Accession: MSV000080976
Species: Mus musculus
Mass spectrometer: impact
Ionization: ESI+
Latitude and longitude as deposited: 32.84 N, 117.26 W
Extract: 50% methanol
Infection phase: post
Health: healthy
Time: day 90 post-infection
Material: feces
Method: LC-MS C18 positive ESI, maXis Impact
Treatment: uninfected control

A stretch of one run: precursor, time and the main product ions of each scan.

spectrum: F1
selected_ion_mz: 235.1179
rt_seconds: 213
mass: [93.0751,118.0686,120.0839,121.0934,145.0798,146.0879,147.0956,161.1124,173.0747,174.0812,189.1064,191.0857,192.0907,217.1002]
RelativeIntensity: [55,255,102,63,256,90,480,301,439,138,194,999,56,291]

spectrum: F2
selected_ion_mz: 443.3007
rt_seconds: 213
mass: [86.1017,116.0744,120.0849,147.0481,157.1383,187.1480,204.1047,206.1211,207.1246,215.1434,229.1574,243.1357,277.1951,294.2216]
RelativeIntensity: [439,148,345,454,179,999,207,663,132,281,337,141,163,138]

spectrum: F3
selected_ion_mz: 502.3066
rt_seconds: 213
mass: [86.1016,120.0848,132.0696,137.0634,235.1477,236.1312,237.1347,245.1536,253.1589,279.1369,306.2223,307.2070,324.2317,423.3221]
RelativeIntensity: [240,130,136,239,156,999,169,276,108,250,124,145,107,87]

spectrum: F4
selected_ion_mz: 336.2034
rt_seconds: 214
mass: [70.0706,84.0863,86.1011,110.0769,112.0900,120.0850,136.0658,143.1221,158.0998,166.0891,176.1104,207.0707,240.1604,320.1938]
RelativeIntensity: [135,104,640,86,147,610,312,999,126,194,330,90,118,100]

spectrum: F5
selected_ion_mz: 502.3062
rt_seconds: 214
mass: [86.1019,110.0757,116.0747,120.0861,132.0701,137.0630,162.0578,236.1317,237.1348,245.1533,279.1372,307.2037,423.3240,500.2927]
RelativeIntensity: [359,186,151,176,291,183,171,999,178,290,309,168,211,153]

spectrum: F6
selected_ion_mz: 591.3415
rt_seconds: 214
mass: [116.0749,201.1262,204.0909,229.1573,251.1424,279.1367,281.1527,299.1625,309.1496,317.1738,327.1578,335.1820,345.1676,422.2292]
RelativeIntensity: [374,348,403,507,515,425,612,999,481,787,784,317,397,360]

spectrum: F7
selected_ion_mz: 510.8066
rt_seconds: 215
mass: [70.0706,86.1016,110.0754,120.0847,129.1055,136.0796,183.1523,206.1198,211.1491,215.1421,217.1370,239.1787,259.1691,437.2570]
RelativeIntensity: [272,439,267,999,352,304,531,216,263,226,249,216,228,245]

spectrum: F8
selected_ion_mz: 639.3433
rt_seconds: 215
mass: [116.0748,218.1060,263.1422,265.1575,279.1369,293.1526,295.1681,313.1786,323.1632,331.1895,341.1736,359.1844,440.2202,470.2309]
RelativeIntensity: [306,242,999,341,324,297,621,577,484,450,337,220,221,265]

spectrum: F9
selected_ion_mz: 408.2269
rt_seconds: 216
mass: [84.0498,86.1012,102.0592,110.0739,120.0854,129.1056,136.0790,137.0636,166.0900,197.1326,215.1433,231.1152,236.1294,277.1212]
RelativeIntensity: [278,999,359,366,781,193,487,205,471,431,819,203,249,213]

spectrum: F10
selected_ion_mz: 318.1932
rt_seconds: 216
mass: [130.0688,132.0852,142.0687,144.0847,145.0885,159.0959,160.0982,170.0638,301.1557]
RelativeIntensity: [141,382,63,314,37,999,103,171,62]

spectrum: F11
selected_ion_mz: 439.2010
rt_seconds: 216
mass: [86.1019,119.0535,120.0849,147.0478,148.0517,201.0591,204.1054,205.1086,221.1319,229.1583,275.1793,292.2044,293.2065,323.0943]
RelativeIntensity: [75,85,96,999,103,108,640,86,73,54,184,389,64,185]

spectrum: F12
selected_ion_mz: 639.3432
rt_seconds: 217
mass: [116.0749,120.0850,218.1056,263.1423,265.1575,279.1373,293.1529,295.1682,313.1787,323.1631,331.1894,341.1737,440.2206,470.2310]
RelativeIntensity: [332,237,268,999,384,313,347,685,618,497,485,346,236,266]

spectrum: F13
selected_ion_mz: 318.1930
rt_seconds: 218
mass: [120.0858,130.0686,132.0848,142.0685,144.0852,145.0878,159.0958,160.0810,160.0989,170.0643,301.1554]
RelativeIntensity: [50,126,313,87,350,34,999,42,82,101,48]

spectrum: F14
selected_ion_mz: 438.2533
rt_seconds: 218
mass: [86.1013,120.0846,147.0480,148.0513,204.1051,205.1079,229.1572,275.1780,291.0695,292.2055,323.0940,348.1249,419.2003,436.2256]
RelativeIntensity: [112,162,999,133,620,123,127,196,193,417,143,372,156,258]

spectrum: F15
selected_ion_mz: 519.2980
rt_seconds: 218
mass: [86.1011,116.0749,120.0848,183.1534,206.1208,211.1472,212.1495,229.1581,239.1421,257.1519,263.1421,264.1442,386.2109,425.2455]
RelativeIntensity: [170,602,600,87,164,999,131,383,469,220,537,108,87,90]

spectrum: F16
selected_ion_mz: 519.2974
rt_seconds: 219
mass: [86.1013,116.0748,120.0846,173.1317,183.1538,206.1208,211.1473,212.1502,229.1582,239.1419,240.1459,257.1530,263.1418,264.1453]
RelativeIntensity: [209,641,600,127,107,123,999,117,390,533,98,239,622,118]

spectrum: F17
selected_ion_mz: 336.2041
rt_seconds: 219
mass: [70.0713,86.1009,87.1037,110.0763,120.0850,121.0884,131.0501,132.0862,143.1220,144.1256,166.0910,171.1177,177.1051,302.1763]
RelativeIntensity: [63,611,61,126,999,96,55,65,832,79,169,54,53,117]

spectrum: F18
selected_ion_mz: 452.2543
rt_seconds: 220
mass: [86.1000,100.0808,110.0751,120.0853,126.0956,130.0911,146.0847,156.0724,169.1363,180.1046,201.1252,239.1788,259.1690,377.1795]
RelativeIntensity: [283,423,118,416,156,93,999,95,94,132,87,223,232,98]

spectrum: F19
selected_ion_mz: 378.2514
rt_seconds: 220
mass: [72.0862,86.1012,87.1040,104.0570,120.0849,166.0894,172.1196,176.1102,185.1686,186.1713,187.1467,213.1644,217.1395,221.1328]
RelativeIntensity: [171,999,70,79,461,119,191,69,661,54,76,83,163,62]

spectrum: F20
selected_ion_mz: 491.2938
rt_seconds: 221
mass: [86.1020,98.1013,110.0753,116.0751,120.0848,136.0783,145.0650,146.0679,171.1536,199.1471,200.1507,227.1419,233.1669,263.1420]
RelativeIntensity: [141,117,66,225,329,71,999,98,160,639,66,224,54,175]

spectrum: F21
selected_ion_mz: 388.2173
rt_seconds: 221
mass: [70.0710,116.0750,120.0857,121.0886,147.1159,158.0976,189.0171,199.0746,232.9872,260.9818,278.9918,282.1575,372.1903,373.1941]
RelativeIntensity: [154,443,706,96,95,121,150,270,131,143,999,183,742,162]

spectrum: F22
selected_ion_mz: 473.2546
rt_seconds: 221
mass: [86.1011,101.0754,114.1061,116.0746,120.0849,142.1266,143.1223,187.1477,215.1417,243.1375,255.1047,263.1423,297.1154,315.1252]
RelativeIntensity: [111,39,71,304,429,39,38,999,321,64,90,290,115,76]

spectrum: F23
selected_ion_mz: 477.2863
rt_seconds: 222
mass: [86.1011,101.0755,116.0750,120.0851,121.0882,142.1269,187.1480,188.1510,215.1425,216.1459,263.1423,264.1459]
RelativeIntensity: [54,37,311,384,41,45,999,121,289,40,314,57]

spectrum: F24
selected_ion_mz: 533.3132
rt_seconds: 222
mass: [86.1011,112.0801,116.0747,120.0851,130.0904,225.1634,226.1658,243.1744,245.1535,253.1577,254.1600,263.1423,264.1457,271.1686]
RelativeIntensity: [101,212,375,355,197,999,128,205,145,536,79,745,129,92]

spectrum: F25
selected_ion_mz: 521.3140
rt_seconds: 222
mass: [86.1019,100.0802,116.0751,118.0906,120.0853,211.1476,229.1577,231.1740,239.1425,257.1537,259.1690,263.1422,264.1452,406.2369]
RelativeIntensity: [137,132,646,999,647,711,293,880,295,158,444,792,123,153]

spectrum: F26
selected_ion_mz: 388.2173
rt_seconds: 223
mass: [70.0702,103.0591,110.0748,116.0744,120.0853,130.0919,144.0861,189.0161,232.9896,278.9921,282.1578,327.1711,372.1923,373.1923]
RelativeIntensity: [129,202,183,444,999,124,203,270,174,725,142,143,884,194]

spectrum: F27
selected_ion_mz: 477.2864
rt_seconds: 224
mass: [86.1015,101.0757,116.0750,120.0851,121.0882,142.1268,187.1480,188.1512,215.1428,216.1459,263.1423,264.1455]
RelativeIntensity: [55,36,311,391,41,53,999,122,284,36,301,56]

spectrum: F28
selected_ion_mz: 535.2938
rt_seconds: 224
mass: [86.1012,112.0802,116.0749,120.0849,130.0908,132.0698,225.1636,243.1733,245.1532,246.1568,253.1582,263.1428,264.1462,273.1484]
RelativeIntensity: [133,115,536,451,141,529,521,155,999,140,302,791,111,405]

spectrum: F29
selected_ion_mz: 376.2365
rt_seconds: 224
mass: [70.0709,86.1017,110.0767,120.0853,121.0903,132.1052,149.0636,172.1195,183.1520,217.1398,219.1517,229.1591,263.1424,279.1736]
RelativeIntensity: [145,201,77,999,69,49,98,106,59,115,105,66,359,111]

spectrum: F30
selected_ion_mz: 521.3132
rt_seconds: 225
mass: [86.1006,100.0802,116.0749,118.0905,120.0852,211.1477,229.1584,231.1738,232.1761,239.1414,257.1544,259.1680,263.1420,264.1439]
RelativeIntensity: [160,177,766,912,691,819,295,999,151,388,208,520,812,175]
